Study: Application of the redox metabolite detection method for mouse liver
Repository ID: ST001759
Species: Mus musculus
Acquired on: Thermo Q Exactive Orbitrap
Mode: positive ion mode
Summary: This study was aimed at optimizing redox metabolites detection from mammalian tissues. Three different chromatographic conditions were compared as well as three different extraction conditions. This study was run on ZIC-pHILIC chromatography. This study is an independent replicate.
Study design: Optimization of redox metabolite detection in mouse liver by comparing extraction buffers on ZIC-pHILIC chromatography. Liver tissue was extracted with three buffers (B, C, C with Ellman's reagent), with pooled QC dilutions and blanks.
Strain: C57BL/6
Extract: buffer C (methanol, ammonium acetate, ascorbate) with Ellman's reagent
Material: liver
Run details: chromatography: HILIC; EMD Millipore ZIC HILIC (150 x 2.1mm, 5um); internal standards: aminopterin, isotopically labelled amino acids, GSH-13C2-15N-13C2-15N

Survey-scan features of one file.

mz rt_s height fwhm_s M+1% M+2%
476.394 827 2.7e4 11 - -
226.936 827 2.6e4 13 - -
139.112 829 3.2e4 13 - -
197.008 829 3.1e4 15 - -
273.960 829 2.8e4 9 - -
218.949 829 2.7e4 11 - -
203.150 832 4.4e4 31 - -
160.076 834 2.9e5 74 - -
90.055 838 4.6e4 51 - -
368.425 838 2.7e4 40 - -
147.106 840 4.8e4 13 - -
161.079 840 4.3e4 52 - -
684.201 840 3.5e4 108 - -
535.265 840 2.9e4 43 - -
448.290 840 2.8e4 17 - -
177.102 842 6.7e4 72 - -
664.462 842 4.8e4 50 - -
311.035 842 4.5e4 27 - -
291.024 842 4.2e4 24 - -
758.218 842 2.8e4 8 - -
375.937 842 2.6e4 15 - -
139.018 843 1.4e5 15 - -
266.078 843 9.9e4 26 - -
714.725 843 8.1e4 21 - -
251.135 843 4.7e4 19 - -
353.147 843 3.7e4 19 - -
289.053 843 3.6e4 20 - -
244.097 843 3.3e4 23 - -
337.033 843 3.0e4 22 - -
168.123 843 3.0e4 9 - -
385.028 843 2.8e4 20 - -
84.081 845 1.8e5 20 - -
226.086 845 9.8e4 24 - -
267.112 845 9.7e4 22 - -
225.052 845 9.2e4 26 - -
210.109 845 4.6e4 20 - -
287.221 845 3.3e4 317 - -
444.331 845 3.1e4 103 - -
207.051 845 2.9e4 17 - -
332.005 845 2.9e4 13 - -
